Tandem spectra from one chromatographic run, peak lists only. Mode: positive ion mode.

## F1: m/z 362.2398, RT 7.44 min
| m/z | rel. int. |
|---|---|
| 362.2412 | 100 |
| 340.2253 | 10 |
| 321.1282 | 10 |
| 277.1032 | 19 |
| 251.0849 | 29 |
| 233.0755 | 15 |
| 207.0582 | 17 |
| 205.0971 | 8 |
| 163.0310 | 8 |
| 161.0688 | 7 |

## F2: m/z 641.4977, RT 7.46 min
| m/z | rel. int. |
|---|---|
| 607.3618 | 7 |
| 340.2253 | 6 |
| 337.1118 | 26 |
| 325.2072 | 40 |
| 221.1454 | 7 |
| 183.2160 | 13 |
| 177.1164 | 43 |
| 133.0891 | 100 |
| 89.0622 | 58 |
| 85.1038 | 13 |

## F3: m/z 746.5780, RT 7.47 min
| m/z | rel. int. |
|---|---|
| 746.5789 | 23 |
| 729.5524 | 9 |
| 446.2458 | 23 |
| 445.2423 | 100 |
| 389.1782 | 8 |
| 221.1440 | 6 |
| 183.2140 | 12 |
| 177.1163 | 25 |
| 133.0895 | 43 |
| 89.0621 | 20 |

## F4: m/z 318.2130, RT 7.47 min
| m/z | rel. int. |
|---|---|
| 318.2138 | 100 |
| 296.2003 | 19 |
| 277.1024 | 30 |
| 251.0867 | 45 |
| 233.0739 | 19 |
| 207.0584 | 28 |
| 183.0823 | 18 |
| 161.0699 | 21 |
| 150.0658 | 26 |
| 149.0640 | 37 |

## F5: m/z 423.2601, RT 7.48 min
| m/z | rel. int. |
|---|---|
| 237.0577 | 5 |
| 199.0047 | 16 |
| 181.9973 | 5 |
| 180.9938 | 100 |
| 162.9829 | 34 |
| 152.9984 | 46 |
| 134.9873 | 11 |

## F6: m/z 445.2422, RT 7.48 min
| m/z | rel. int. |
|---|---|
| 445.2425 | 20 |
| 443.3441 | 100 |
| 389.1786 | 9 |
| 333.1146 | 5 |
| 315.1041 | 7 |
| 259.0400 | 5 |
| 179.0720 | 7 |

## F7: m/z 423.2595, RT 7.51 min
| m/z | rel. int. |
|---|---|
| 237.0578 | 4 |
| 199.0046 | 16 |
| 181.9972 | 5 |
| 180.9937 | 100 |
| 162.9829 | 38 |
| 152.9983 | 51 |
| 134.9873 | 12 |

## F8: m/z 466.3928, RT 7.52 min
| m/z | rel. int. |
|---|---|
| 431.2533 | 10 |
| 283.1812 | 13 |
| 252.1710 | 20 |
| 199.0038 | 10 |
| 180.9935 | 29 |
| 177.1160 | 27 |
| 133.0891 | 92 |
| 89.0619 | 100 |
| 85.1033 | 22 |
| 71.0881 | 12 |

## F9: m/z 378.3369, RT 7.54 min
| m/z | rel. int. |
|---|---|
| 195.1261 | 37 |
| 177.1149 | 7 |
| 151.1006 | 11 |
| 134.0915 | 7 |
| 133.0891 | 70 |
| 107.0730 | 7 |
| 90.0664 | 6 |
| 89.0620 | 100 |
| 85.1034 | 26 |
| 71.0873 | 14 |

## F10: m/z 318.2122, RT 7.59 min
| m/z | rel. int. |
|---|---|
| 318.2122 | 100 |
| 277.1010 | 25 |
| 251.0851 | 51 |
| 233.0733 | 22 |
| 207.0575 | 43 |
| 205.0950 | 21 |
| 161.0684 | 24 |
| 150.0658 | 33 |
| 149.0627 | 58 |
| 105.0365 | 27 |

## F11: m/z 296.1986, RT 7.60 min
| m/z | rel. int. |
|---|---|
| 296.1994 | 100 |
| 277.1013 | 38 |
| 251.0855 | 59 |
| 233.0734 | 30 |
| 207.0584 | 41 |
| 205.0945 | 26 |
| 183.0816 | 31 |
| 181.0405 | 20 |
| 163.0321 | 30 |
| 161.0681 | 30 |

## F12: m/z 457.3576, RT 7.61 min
| m/z | rel. int. |
|---|---|
| 457.3574 | 100 |
| 455.3598 | 8 |
| 437.3498 | 7 |
| 247.1739 | 5 |
| 233.1592 | 6 |
| 230.1656 | 2 |
| 229.1633 | 13 |
| 215.1463 | 3 |
| 207.1788 | 14 |
| 189.1681 | 7 |

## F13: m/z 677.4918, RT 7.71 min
| m/z | rel. int. |
|---|---|
| 677.4922 | 100 |
| 366.1456 | 14 |
| 365.1417 | 73 |
| 338.1138 | 7 |
| 337.1102 | 39 |

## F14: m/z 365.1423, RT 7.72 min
| m/z | rel. int. |
|---|---|
| 365.1419 | 100 |
| 319.1687 | 3 |
| 243.1029 | 3 |
| 189.0473 | 3 |
| 105.0370 | 6 |

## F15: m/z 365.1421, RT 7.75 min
| m/z | rel. int. |
|---|---|
| 365.1422 | 100 |
| 163.0805 | 3 |
| 105.0348 | 4 |

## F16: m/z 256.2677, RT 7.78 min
| m/z | rel. int. |
|---|---|
| 256.2678 | 100 |
| 186.1837 | 1 |
| 172.1707 | 2 |
| 144.1411 | 2 |
| 130.1257 | 3 |
| 116.1103 | 5 |
| 102.0936 | 9 |
| 93.0727 | 2 |
| 88.0780 | 11 |
| 74.0627 | 3 |

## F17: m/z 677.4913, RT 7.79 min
| m/z | rel. int. |
|---|---|
| 677.4911 | 100 |
| 366.1454 | 11 |
| 365.1416 | 47 |
| 338.1121 | 4 |
| 337.1097 | 24 |

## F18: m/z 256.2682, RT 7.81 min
| m/z | rel. int. |
|---|---|
| 256.2678 | 100 |
| 116.1072 | 5 |
| 102.0950 | 11 |

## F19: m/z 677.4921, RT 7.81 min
| m/z | rel. int. |
|---|---|
| 677.4919 | 100 |
| 366.1447 | 13 |
| 365.1420 | 60 |
| 338.1157 | 4 |
| 337.1102 | 30 |

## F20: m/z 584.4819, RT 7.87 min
| m/z | rel. int. |
|---|---|
| 568.4536 | 8 |
| 567.4556 | 9 |
| 371.2329 | 20 |
| 270.3204 | 13 |
| 197.2276 | 10 |
| 177.1155 | 33 |
| 133.0877 | 100 |
| 127.1504 | 10 |
| 89.0622 | 36 |
| 85.1053 | 10 |

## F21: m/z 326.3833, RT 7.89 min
| m/z | rel. int. |
|---|---|
| 326.3835 | 100 |
| 187.2281 | 3 |
| 186.2247 | 23 |
| 184.2090 | 2 |

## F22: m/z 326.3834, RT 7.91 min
| m/z | rel. int. |
|---|---|
| 326.3835 | 100 |
| 187.2278 | 3 |
| 186.2246 | 22 |
| 184.2089 | 3 |

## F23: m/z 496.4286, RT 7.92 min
| m/z | rel. int. |
|---|---|
| 494.5720 | 77 |
| 493.3434 | 19 |
| 477.3431 | 17 |
| 283.1749 | 28 |
| 197.2319 | 21 |
| 177.1148 | 51 |
| 154.0903 | 17 |
| 133.0884 | 100 |
| 89.0622 | 49 |
| 85.1040 | 17 |

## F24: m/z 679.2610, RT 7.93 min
| m/z | rel. int. |
|---|---|
| 677.4910 | 51 |
| 367.1497 | 3 |
| 366.1452 | 24 |
| 365.1418 | 100 |
| 338.1131 | 9 |
| 337.1102 | 51 |

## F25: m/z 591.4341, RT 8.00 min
| m/z | rel. int. |
|---|---|
| 589.4360 | 13 |
| 429.3788 | 3 |
| 413.3753 | 5 |
| 412.3702 | 31 |
| 411.3680 | 100 |

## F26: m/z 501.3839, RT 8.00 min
| m/z | rel. int. |
|---|---|
| 501.3832 | 100 |
| 499.3666 | 2 |
| 315.1800 | 1 |
| 289.2603 | 1 |
| 133.0875 | 1 |
| 121.0665 | 1 |

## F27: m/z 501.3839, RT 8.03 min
| m/z | rel. int. |
|---|---|
| 501.3826 | 100 |
| 499.3583 | 3 |
| 498.3384 | 1 |
| 315.1837 | 1 |
| 289.2583 | 1 |
| 121.0684 | 1 |
| 105.0348 | 1 |
| 89.0603 | 1 |

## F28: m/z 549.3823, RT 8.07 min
| m/z | rel. int. |
|---|---|
| 549.3825 | 100 |
| 547.4131 | 21 |
| 547.3683 | 8 |
| 546.4136 | 67 |
| 545.4137 | 5 |
| 338.1153 | 4 |
| 337.1087 | 18 |
| 233.0818 | 4 |

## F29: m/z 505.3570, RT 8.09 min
| m/z | rel. int. |
|---|---|
| 505.3582 | 100 |
| 503.3906 | 32 |
| 502.3864 | 99 |
| 501.3837 | 4 |

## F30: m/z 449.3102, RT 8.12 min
| m/z | rel. int. |
|---|---|
| 449.3088 | 100 |
| 447.3249 | 5 |
| 405.3179 | 4 |
| 362.2660 | 3 |
| 307.2728 | 7 |
| 307.2002 | 4 |
| 177.1170 | 4 |
| 135.1211 | 5 |
| 133.0862 | 4 |
| 89.0626 | 10 |

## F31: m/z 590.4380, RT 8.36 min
| m/z | rel. int. |
|---|---|
| 588.4191 | 39 |
| 587.4152 | 100 |
| 533.2565 | 31 |
| 411.3651 | 31 |
| 397.2244 | 36 |
| 379.2140 | 58 |
| 245.1069 | 34 |
| 227.0932 | 30 |
| 171.0341 | 31 |
| 143.0358 | 43 |

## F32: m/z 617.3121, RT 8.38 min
| m/z | rel. int. |
|---|---|
| 617.3127 | 100 |
| 615.4409 | 8 |
| 561.2498 | 14 |
| 558.0237 | 9 |
| 540.0095 | 19 |
| 389.1739 | 9 |
| 315.1010 | 29 |
| 269.1391 | 24 |
| 259.0362 | 13 |
| 179.0702 | 12 |

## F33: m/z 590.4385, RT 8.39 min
| m/z | rel. int. |
|---|---|
| 590.4410 | 6 |
| 588.4226 | 61 |
| 587.4186 | 100 |
| 411.3672 | 13 |
| 379.2163 | 6 |
| 265.1232 | 8 |
| 180.9920 | 7 |
| 175.1356 | 9 |
| 117.0923 | 9 |
| 99.0816 | 9 |

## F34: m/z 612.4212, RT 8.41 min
| m/z | rel. int. |
|---|---|
| 612.4213 | 100 |
| 609.4114 | 3 |
| 609.3373 | 5 |
| 389.2556 | 3 |
| 389.1752 | 4 |
| 315.1003 | 5 |
| 269.1395 | 5 |
| 199.0050 | 3 |
| 180.9920 | 7 |
| 179.0690 | 3 |

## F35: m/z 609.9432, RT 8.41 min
| m/z | rel. int. |
|---|---|
| 607.4315 | 63 |
| 607.3927 | 44 |
| 505.3379 | 39 |
| 389.2516 | 30 |
| 337.1093 | 29 |
| 331.2162 | 42 |
| 180.9903 | 100 |
| 175.1369 | 49 |
| 117.0916 | 76 |
| 99.0834 | 44 |

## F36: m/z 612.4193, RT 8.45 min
| m/z | rel. int. |
|---|---|
| 612.4215 | 100 |
| 610.3649 | 4 |
| 609.4106 | 6 |
| 609.3512 | 4 |
| 545.2536 | 3 |
| 421.3555 | 3 |
| 365.1463 | 3 |
| 337.1054 | 4 |
| 331.2048 | 4 |
| 317.1752 | 3 |

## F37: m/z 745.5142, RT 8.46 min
| m/z | rel. int. |
|---|---|
| 745.5148 | 100 |
| 743.5042 | 2 |
| 742.5078 | 1 |
| 365.1458 | 2 |
| 337.1093 | 2 |
| 311.2846 | 3 |
| 310.2846 | 3 |
| 309.2822 | 3 |
| 184.0762 | 5 |
| 149.0600 | 1 |

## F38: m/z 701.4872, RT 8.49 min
| m/z | rel. int. |
|---|---|
| 701.4886 | 100 |
| 699.4882 | 1 |
| 407.0592 | 1 |
| 365.1403 | 3 |
| 337.1080 | 1 |
| 319.0457 | 1 |
| 311.2923 | 2 |
| 310.2836 | 2 |
| 309.2758 | 1 |
| 184.0748 | 4 |

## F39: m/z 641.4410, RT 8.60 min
| m/z | rel. int. |
|---|---|
| 641.4411 | 100 |
| 639.4418 | 2 |
| 505.3380 | 2 |
| 447.2938 | 3 |
| 389.2549 | 2 |
| 337.1077 | 3 |
| 325.1992 | 3 |
| 175.1342 | 3 |
| 157.1063 | 2 |
| 117.0909 | 3 |

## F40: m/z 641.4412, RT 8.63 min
| m/z | rel. int. |
|---|---|
| 641.4419 | 100 |
| 639.4281 | 2 |
| 621.4281 | 2 |
| 505.3376 | 3 |
| 447.2968 | 2 |
| 389.2491 | 2 |
| 337.1071 | 2 |
| 305.1586 | 1 |
| 175.1330 | 3 |
| 117.0921 | 3 |

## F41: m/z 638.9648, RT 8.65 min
| m/z | rel. int. |
|---|---|
| 637.4019 | 40 |
| 637.3587 | 37 |
| 505.3435 | 59 |
| 389.2523 | 69 |
| 337.1095 | 66 |
| 331.2106 | 40 |
| 325.2006 | 75 |
| 175.1343 | 62 |
| 157.1167 | 40 |
| 117.0926 | 100 |

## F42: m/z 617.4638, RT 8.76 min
| m/z | rel. int. |
|---|---|
| 617.4635 | 100 |
| 615.4411 | 5 |
| 558.0247 | 7 |
| 540.0101 | 19 |
| 477.9926 | 8 |
| 475.9942 | 4 |
| 455.9868 | 3 |
| 393.9725 | 4 |
| 337.1058 | 4 |
| 317.1743 | 4 |

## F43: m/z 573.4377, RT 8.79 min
| m/z | rel. int. |
|---|---|
| 573.4376 | 100 |
| 571.3622 | 3 |
| 366.1456 | 5 |
| 365.1375 | 9 |
| 365.1004 | 3 |
| 337.1073 | 18 |
| 262.1166 | 4 |
| 261.1107 | 12 |
| 257.0315 | 3 |

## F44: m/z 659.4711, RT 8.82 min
| m/z | rel. int. |
|---|---|
| 621.4200 | 28 |
| 563.3797 | 44 |
| 505.3419 | 34 |
| 447.2956 | 59 |
| 389.2539 | 51 |
| 331.2103 | 25 |
| 313.2036 | 28 |
| 233.1770 | 26 |
| 175.1345 | 52 |
| 117.0927 | 100 |

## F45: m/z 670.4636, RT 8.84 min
| m/z | rel. int. |
|---|---|
| 670.4626 | 100 |
| 563.3839 | 2 |
| 505.3370 | 3 |
| 447.2949 | 4 |
| 407.2078 | 4 |
| 389.2539 | 4 |
| 313.1988 | 2 |
| 175.1349 | 2 |
| 157.1048 | 2 |
| 117.0928 | 4 |

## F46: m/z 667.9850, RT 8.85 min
| m/z | rel. int. |
|---|---|
| 665.4985 | 44 |
| 563.3776 | 53 |
| 505.3389 | 62 |
| 447.2944 | 67 |
| 389.2523 | 77 |
| 313.2048 | 63 |
| 233.1770 | 43 |
| 175.1342 | 78 |
| 157.1247 | 40 |
| 117.0916 | 100 |

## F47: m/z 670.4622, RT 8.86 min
| m/z | rel. int. |
|---|---|
| 670.4633 | 100 |
| 621.4241 | 3 |
| 563.3843 | 2 |
| 505.3321 | 3 |
| 447.2944 | 3 |
| 407.2083 | 5 |
| 389.2549 | 3 |
| 337.1055 | 2 |
| 175.1355 | 3 |
| 117.0920 | 4 |

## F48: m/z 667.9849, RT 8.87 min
| m/z | rel. int. |
|---|---|
| 665.5001 | 90 |
| 563.3840 | 66 |
| 505.3326 | 64 |
| 447.2976 | 96 |
| 389.2552 | 72 |
| 233.1758 | 59 |
| 186.1263 | 76 |
| 175.1347 | 85 |
| 157.1057 | 61 |
| 117.0928 | 100 |

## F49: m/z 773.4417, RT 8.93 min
| m/z | rel. int. |
|---|---|
| 461.3365 | 4 |
| 460.3300 | 34 |
| 459.3256 | 100 |
| 338.1108 | 6 |
| 337.1058 | 29 |
| 184.0734 | 4 |

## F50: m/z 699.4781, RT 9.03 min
| m/z | rel. int. |
|---|---|
| 699.4779 | 100 |
| 621.4171 | 4 |
| 563.3759 | 3 |
| 505.3355 | 4 |
| 447.2958 | 5 |
| 389.2507 | 4 |
| 186.1257 | 2 |
| 184.0730 | 4 |
| 175.1344 | 4 |
| 117.0906 | 5 |

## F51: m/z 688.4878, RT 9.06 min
| m/z | rel. int. |
|---|---|
| 679.4596 | 37 |
| 621.4179 | 57 |
| 563.3751 | 43 |
| 505.3354 | 76 |
| 447.2926 | 51 |
| 389.2506 | 80 |
| 313.2002 | 42 |
| 233.1766 | 36 |
| 175.1333 | 70 |
| 117.0917 | 100 |

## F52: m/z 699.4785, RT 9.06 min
| m/z | rel. int. |
|---|---|
| 699.4786 | 100 |
| 621.4190 | 4 |
| 563.3778 | 3 |
| 505.3345 | 4 |
| 447.2928 | 4 |
| 389.2538 | 4 |
| 184.0739 | 5 |
| 175.1335 | 3 |
| 157.1026 | 4 |
| 117.0906 | 3 |

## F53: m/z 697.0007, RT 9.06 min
| m/z | rel. int. |
|---|---|
| 693.4510 | 50 |
| 621.4186 | 63 |
| 563.3770 | 68 |
| 505.3331 | 99 |
| 447.2922 | 77 |
| 389.2521 | 87 |
| 331.2092 | 45 |
| 233.1757 | 44 |
| 175.1330 | 48 |
| 117.0913 | 100 |

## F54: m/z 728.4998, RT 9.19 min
| m/z | rel. int. |
|---|---|
| 728.4995 | 100 |
| 726.8404 | 5 |
| 726.5015 | 8 |
| 726.1685 | 20 |
| 725.8334 | 29 |
| 725.4977 | 27 |
| 724.9727 | 6 |
| 447.2933 | 4 |
| 184.0736 | 6 |
| 117.0904 | 5 |

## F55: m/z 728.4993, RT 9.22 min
| m/z | rel. int. |
|---|---|
| 728.4996 | 100 |
| 726.5002 | 6 |
| 726.1708 | 9 |
| 725.8320 | 14 |
| 725.4990 | 13 |
| 563.3777 | 4 |
| 505.3344 | 4 |
| 447.2932 | 4 |
| 389.2532 | 5 |
| 117.0919 | 5 |

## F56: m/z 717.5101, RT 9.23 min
| m/z | rel. int. |
|---|---|
| 621.4179 | 63 |
| 563.3773 | 58 |
| 505.3342 | 95 |
| 447.2934 | 100 |
| 389.2513 | 99 |
| 313.1998 | 49 |
| 233.1756 | 49 |
| 175.1333 | 95 |
| 157.1232 | 46 |
| 117.0915 | 99 |

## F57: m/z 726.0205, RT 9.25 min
| m/z | rel. int. |
|---|---|
| 723.3902 | 47 |
| 679.4565 | 40 |
| 621.4175 | 52 |
| 563.3753 | 60 |
| 505.3327 | 85 |
| 447.2942 | 100 |
| 389.2538 | 82 |
| 186.1254 | 48 |
| 175.1328 | 54 |
| 117.0907 | 66 |

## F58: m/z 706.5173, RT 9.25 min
| m/z | rel. int. |
|---|---|
| 366.1388 | 23 |
| 365.1356 | 100 |
| 233.1741 | 10 |
| 184.0742 | 27 |
| 175.1334 | 18 |
| 157.1225 | 12 |
| 117.0912 | 22 |
| 115.0756 | 10 |
| 108.0858 | 17 |
| 99.0807 | 11 |

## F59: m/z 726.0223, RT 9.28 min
| m/z | rel. int. |
|---|---|
| 679.4572 | 61 |
| 621.4177 | 66 |
| 563.3736 | 62 |
| 505.3331 | 77 |
| 447.2919 | 100 |
| 389.2491 | 83 |
| 337.1039 | 79 |
| 233.1751 | 54 |
| 175.1337 | 67 |
| 117.0908 | 64 |

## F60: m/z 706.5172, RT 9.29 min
| m/z | rel. int. |
|---|---|
| 366.1385 | 18 |
| 365.1364 | 100 |
| 184.0738 | 23 |
| 175.1327 | 13 |
| 157.1217 | 9 |
| 117.0915 | 20 |
| 115.0757 | 8 |
| 108.0870 | 14 |
| 99.0811 | 6 |
| 87.0447 | 9 |

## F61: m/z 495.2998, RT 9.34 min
| m/z | rel. int. |
|---|---|
| 495.2965 | 100 |
| 270.3179 | 23 |

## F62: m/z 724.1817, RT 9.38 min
| m/z | rel. int. |
|---|---|
| 679.4581 | 67 |
| 621.4189 | 91 |
| 563.3734 | 78 |
| 505.3354 | 100 |
| 467.3106 | 88 |
| 447.2936 | 89 |
| 438.2894 | 96 |
| 389.2496 | 64 |
| 175.1318 | 67 |
| 117.0914 | 85 |

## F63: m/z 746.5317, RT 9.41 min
| m/z | rel. int. |
|---|---|
| 679.4605 | 33 |
| 621.4156 | 49 |
| 563.3788 | 63 |
| 505.3372 | 62 |
| 447.2912 | 77 |
| 389.2520 | 55 |
| 233.1756 | 45 |
| 184.0736 | 44 |
| 175.1326 | 62 |
| 117.0912 | 100 |

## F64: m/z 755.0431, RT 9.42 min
| m/z | rel. int. |
|---|---|
| 621.4182 | 81 |
| 563.3830 | 73 |
| 505.3366 | 98 |
| 447.2920 | 100 |
| 389.2520 | 66 |
| 186.1246 | 64 |
| 184.0729 | 95 |
| 175.1347 | 74 |
| 157.1046 | 54 |
| 117.0911 | 73 |

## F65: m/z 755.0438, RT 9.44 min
| m/z | rel. int. |
|---|---|
| 679.4576 | 68 |
| 621.4200 | 71 |
| 563.3770 | 84 |
| 505.3357 | 86 |
| 447.2943 | 100 |
| 389.2510 | 98 |
| 186.1242 | 59 |
| 184.0735 | 89 |
| 175.1332 | 92 |
| 117.0910 | 89 |

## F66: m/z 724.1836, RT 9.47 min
| m/z | rel. int. |
|---|---|
| 679.4662 | 88 |
| 621.4177 | 71 |
| 563.3812 | 66 |
| 467.3092 | 73 |
| 447.2924 | 80 |
| 438.2892 | 100 |
| 389.2500 | 63 |
| 380.2473 | 58 |
| 175.1322 | 56 |
| 117.0913 | 86 |

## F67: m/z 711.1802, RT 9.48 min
| m/z | rel. int. |
|---|---|
| 366.1399 | 87 |
| 365.1369 | 100 |
| 233.1765 | 26 |
| 175.1326 | 42 |
| 166.1292 | 23 |
| 157.1211 | 20 |
| 137.1075 | 28 |
| 117.0915 | 53 |
| 108.0864 | 47 |
| 87.0454 | 20 |

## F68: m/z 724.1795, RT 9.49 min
| m/z | rel. int. |
|---|---|
| 679.4578 | 99 |
| 621.4155 | 97 |
| 525.3543 | 88 |
| 505.3340 | 100 |
| 496.3321 | 88 |
| 467.3120 | 96 |
| 447.2933 | 98 |
| 438.2916 | 91 |
| 409.2671 | 99 |
| 117.0920 | 94 |

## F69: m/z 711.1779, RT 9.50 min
| m/z | rel. int. |
|---|---|
| 447.2913 | 22 |
| 366.1404 | 80 |
| 365.1371 | 100 |
| 175.1331 | 43 |
| 166.1295 | 22 |
| 157.1236 | 24 |
| 137.1069 | 22 |
| 117.0906 | 51 |
| 108.0856 | 40 |
| 87.0445 | 21 |

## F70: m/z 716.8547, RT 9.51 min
| m/z | rel. int. |
|---|---|
| 563.3762 | 57 |
| 505.3334 | 76 |
| 496.3300 | 73 |
| 467.3110 | 90 |
| 447.2932 | 80 |
| 438.2892 | 100 |
| 409.2670 | 69 |
| 389.2503 | 62 |
| 380.2477 | 61 |
| 117.0905 | 84 |

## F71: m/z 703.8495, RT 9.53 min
| m/z | rel. int. |
|---|---|
| 366.1414 | 15 |
| 365.1354 | 100 |
| 184.0732 | 21 |
| 175.1317 | 8 |
| 157.1229 | 7 |
| 117.0907 | 26 |
| 115.0754 | 9 |
| 108.0856 | 6 |
| 99.0801 | 8 |
| 87.0445 | 8 |

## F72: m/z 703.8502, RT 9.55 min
| m/z | rel. int. |
|---|---|
| 366.1406 | 20 |
| 365.1366 | 100 |
| 184.0737 | 27 |
| 175.1354 | 14 |
| 157.1229 | 6 |
| 117.0914 | 20 |
| 115.0754 | 10 |
| 108.0862 | 9 |
| 99.0803 | 8 |
| 87.0446 | 7 |

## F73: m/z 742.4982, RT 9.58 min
| m/z | rel. int. |
|---|---|
| 742.4996 | 100 |
| 739.5725 | 3 |
| 725.4946 | 3 |
| 447.2943 | 3 |
| 389.2524 | 5 |
| 337.1056 | 5 |
| 200.1198 | 4 |
| 186.1258 | 3 |
| 184.0735 | 14 |
| 117.0910 | 6 |

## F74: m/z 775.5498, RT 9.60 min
| m/z | rel. int. |
|---|---|
| 679.4581 | 48 |
| 621.4175 | 53 |
| 563.3774 | 62 |
| 505.3346 | 52 |
| 447.2916 | 60 |
| 389.2495 | 50 |
| 233.1746 | 38 |
| 175.1338 | 91 |
| 117.0911 | 100 |
| 99.0808 | 38 |

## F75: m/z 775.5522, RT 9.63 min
| m/z | rel. int. |
|---|---|
| 679.4595 | 45 |
| 621.4196 | 63 |
| 563.3765 | 57 |
| 505.3364 | 67 |
| 447.2936 | 69 |
| 389.2509 | 72 |
| 233.1749 | 44 |
| 175.1332 | 87 |
| 157.1219 | 41 |
| 117.0910 | 100 |

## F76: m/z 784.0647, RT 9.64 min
| m/z | rel. int. |
|---|---|
| 679.4626 | 64 |
| 621.4184 | 79 |
| 563.3761 | 77 |
| 505.3362 | 82 |
| 447.2954 | 86 |
| 389.2510 | 78 |
| 233.1754 | 52 |
| 184.0740 | 90 |
| 175.1332 | 92 |
| 117.0919 | 100 |

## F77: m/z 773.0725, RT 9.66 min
| m/z | rel. int. |
|---|---|
| 737.5047 | 42 |
| 679.4606 | 54 |
| 621.4196 | 59 |
| 563.3767 | 55 |
| 505.3342 | 74 |
| 447.2926 | 82 |
| 389.2513 | 72 |
| 233.1742 | 44 |
| 175.1330 | 74 |
| 117.0916 | 100 |

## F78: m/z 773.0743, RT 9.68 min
| m/z | rel. int. |
|---|---|
| 679.4627 | 60 |
| 621.4202 | 76 |
| 563.3766 | 81 |
| 505.3357 | 85 |
| 447.2941 | 100 |
| 389.2515 | 94 |
| 233.1753 | 46 |
| 175.1336 | 77 |
| 117.0914 | 93 |
| 115.0751 | 58 |

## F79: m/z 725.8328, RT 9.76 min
| m/z | rel. int. |
|---|---|
| 725.8325 | 100 |
| 679.4583 | 7 |
| 621.4193 | 7 |
| 563.3765 | 7 |
| 496.3289 | 6 |
| 467.3083 | 10 |
| 447.2944 | 8 |
| 438.2903 | 9 |
| 409.2666 | 9 |
| 117.0901 | 6 |

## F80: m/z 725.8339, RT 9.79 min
| m/z | rel. int. |
|---|---|
| 725.8333 | 100 |
| 563.3780 | 7 |
| 496.3296 | 7 |
| 467.3092 | 9 |
| 447.2954 | 6 |
| 438.2882 | 10 |
| 409.2682 | 8 |
| 380.2472 | 6 |
| 175.1337 | 6 |
| 117.0911 | 7 |

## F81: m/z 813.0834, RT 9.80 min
| m/z | rel. int. |
|---|---|
| 679.4598 | 65 |
| 621.4176 | 62 |
| 563.3749 | 75 |
| 505.3351 | 78 |
| 447.2938 | 93 |
| 389.2523 | 54 |
| 233.1759 | 73 |
| 175.1330 | 97 |
| 157.1041 | 56 |
| 117.0912 | 100 |

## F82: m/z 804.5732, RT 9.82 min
| m/z | rel. int. |
|---|---|
| 802.8926 | 69 |
| 679.4609 | 51 |
| 621.4205 | 66 |
| 563.3780 | 64 |
| 505.3339 | 53 |
| 447.2932 | 75 |
| 389.2508 | 76 |
| 175.1335 | 83 |
| 157.1234 | 51 |
| 117.0918 | 100 |

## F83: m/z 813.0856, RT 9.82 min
| m/z | rel. int. |
|---|---|
| 737.5021 | 56 |
| 679.4621 | 66 |
| 621.4169 | 74 |
| 563.3754 | 100 |
| 505.3339 | 75 |
| 447.2926 | 90 |
| 389.2523 | 78 |
| 186.1253 | 65 |
| 175.1335 | 72 |
| 117.0915 | 89 |

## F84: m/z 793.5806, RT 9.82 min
| m/z | rel. int. |
|---|---|
| 233.1752 | 39 |
| 175.1329 | 79 |
| 166.1277 | 23 |
| 157.1228 | 45 |
| 137.1071 | 41 |
| 117.0914 | 100 |
| 115.0758 | 33 |
| 108.0864 | 58 |
| 99.0817 | 20 |
| 87.0449 | 42 |

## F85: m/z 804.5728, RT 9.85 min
| m/z | rel. int. |
|---|---|
| 679.4627 | 57 |
| 621.4197 | 68 |
| 563.3771 | 68 |
| 505.3354 | 80 |
| 447.2933 | 80 |
| 389.2521 | 76 |
| 233.1751 | 62 |
| 175.1334 | 100 |
| 157.1223 | 53 |
| 117.0911 | 95 |

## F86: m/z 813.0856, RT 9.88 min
| m/z | rel. int. |
|---|---|
| 737.5046 | 54 |
| 679.4611 | 83 |
| 621.4193 | 90 |
| 563.3770 | 93 |
| 505.3361 | 100 |
| 447.2943 | 93 |
| 389.2522 | 68 |
| 233.1767 | 49 |
| 175.1329 | 72 |
| 117.0915 | 91 |

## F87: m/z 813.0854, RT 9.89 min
| m/z | rel. int. |
|---|---|
| 737.5062 | 63 |
| 679.4592 | 69 |
| 621.4189 | 82 |
| 563.3762 | 88 |
| 505.3364 | 94 |
| 447.2929 | 100 |
| 389.2509 | 71 |
| 175.1330 | 76 |
| 157.1225 | 52 |
| 117.0916 | 96 |

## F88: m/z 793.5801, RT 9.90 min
| m/z | rel. int. |
|---|---|
| 233.1763 | 48 |
| 175.1332 | 82 |
| 166.1283 | 21 |
| 157.1231 | 49 |
| 137.1077 | 49 |
| 117.0910 | 100 |
| 115.0756 | 58 |
| 108.0868 | 67 |
| 99.0807 | 30 |
| 87.0451 | 40 |

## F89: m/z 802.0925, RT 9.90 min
| m/z | rel. int. |
|---|---|
| 800.5402 | 100 |
| 679.4622 | 61 |
| 621.4187 | 54 |
| 563.3781 | 51 |
| 505.3359 | 67 |
| 447.2933 | 77 |
| 389.2515 | 51 |
| 175.1334 | 72 |
| 117.0917 | 78 |
| 115.0756 | 47 |

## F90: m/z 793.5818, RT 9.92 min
| m/z | rel. int. |
|---|---|
| 337.1029 | 16 |
| 233.1747 | 34 |
| 175.1326 | 74 |
| 157.1229 | 38 |
| 137.1076 | 28 |
| 117.0911 | 100 |
| 115.0754 | 51 |
| 108.0861 | 62 |
| 99.0812 | 40 |
| 87.0444 | 49 |

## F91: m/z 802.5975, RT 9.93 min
| m/z | rel. int. |
|---|---|
| 801.0409 | 87 |
| 800.5385 | 100 |
| 679.4615 | 31 |
| 621.4199 | 30 |
| 563.3771 | 30 |
| 505.3342 | 35 |
| 447.2926 | 34 |
| 389.2510 | 37 |
| 175.1333 | 34 |
| 117.0917 | 40 |

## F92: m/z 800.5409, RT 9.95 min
| m/z | rel. int. |
|---|---|
| 800.5399 | 100 |
| 737.5034 | 13 |
| 679.4630 | 13 |
| 563.3762 | 13 |
| 505.3348 | 15 |
| 447.2900 | 18 |
| 389.2528 | 13 |
| 175.1323 | 13 |
| 117.0908 | 21 |
| 115.0761 | 13 |

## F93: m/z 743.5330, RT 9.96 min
| m/z | rel. int. |
|---|---|
| 737.5017 | 79 |
| 525.3572 | 70 |
| 505.3338 | 100 |
| 467.3134 | 82 |
| 447.2929 | 86 |
| 409.2679 | 74 |
| 389.2500 | 72 |
| 337.1038 | 74 |
| 175.1333 | 83 |
| 117.0913 | 74 |

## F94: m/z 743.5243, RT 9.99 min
| m/z | rel. int. |
|---|---|
| 737.5004 | 21 |
| 562.5222 | 20 |
| 544.5112 | 28 |
| 505.3361 | 20 |
| 467.3124 | 20 |
| 447.2929 | 22 |
| 438.2888 | 21 |
| 263.2557 | 21 |
| 262.2531 | 100 |
| 117.0918 | 24 |

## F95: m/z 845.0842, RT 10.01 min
| m/z | rel. int. |
|---|---|
| 845.0856 | 100 |
| 843.5801 | 7 |
| 621.4207 | 7 |
| 563.3762 | 6 |
| 505.3345 | 5 |
| 447.2909 | 7 |
| 389.2509 | 5 |
| 186.1244 | 5 |
| 175.1335 | 5 |
| 117.0910 | 6 |

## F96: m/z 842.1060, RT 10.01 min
| m/z | rel. int. |
|---|---|
| 737.5056 | 58 |
| 679.4631 | 69 |
| 621.4178 | 90 |
| 563.3786 | 77 |
| 505.3344 | 100 |
| 447.2916 | 93 |
| 389.2513 | 84 |
| 175.1331 | 68 |
| 157.1053 | 60 |
| 117.0910 | 97 |

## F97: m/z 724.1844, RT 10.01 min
| m/z | rel. int. |
|---|---|
| 679.4641 | 46 |
| 621.4176 | 41 |
| 505.3313 | 46 |
| 496.3303 | 51 |
| 467.3114 | 55 |
| 447.2909 | 42 |
| 438.2924 | 41 |
| 409.2677 | 42 |
| 175.1336 | 48 |
| 117.0913 | 100 |

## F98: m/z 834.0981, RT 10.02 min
| m/z | rel. int. |
|---|---|
| 737.5018 | 45 |
| 679.4617 | 57 |
| 621.4164 | 53 |
| 563.3761 | 49 |
| 505.3356 | 73 |
| 447.2913 | 77 |
| 389.2501 | 53 |
| 233.1761 | 54 |
| 175.1336 | 77 |
| 117.0911 | 100 |

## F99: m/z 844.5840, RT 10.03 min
| m/z | rel. int. |
|---|---|
| 844.5835 | 100 |
| 737.5025 | 5 |
| 679.4585 | 5 |
| 621.4189 | 7 |
| 563.3775 | 6 |
| 505.3333 | 6 |
| 447.2935 | 7 |
| 389.2516 | 6 |
| 186.1245 | 4 |
| 117.0909 | 5 |

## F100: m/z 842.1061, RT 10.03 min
| m/z | rel. int. |
|---|---|
| 737.5004 | 67 |
| 679.4598 | 82 |
| 621.4182 | 77 |
| 563.3758 | 81 |
| 505.3335 | 100 |
| 447.2922 | 78 |
| 389.2509 | 73 |
| 186.1246 | 53 |
| 175.1330 | 81 |
| 117.0911 | 92 |

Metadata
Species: Homo sapiens
Acquired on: maXis
Preparation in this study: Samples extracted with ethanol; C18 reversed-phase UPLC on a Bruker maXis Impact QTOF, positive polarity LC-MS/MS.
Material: oral cavity swab
Method: C18 RP-UPLC maXis Impact positive mode
Clinical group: healthy late preterm infant
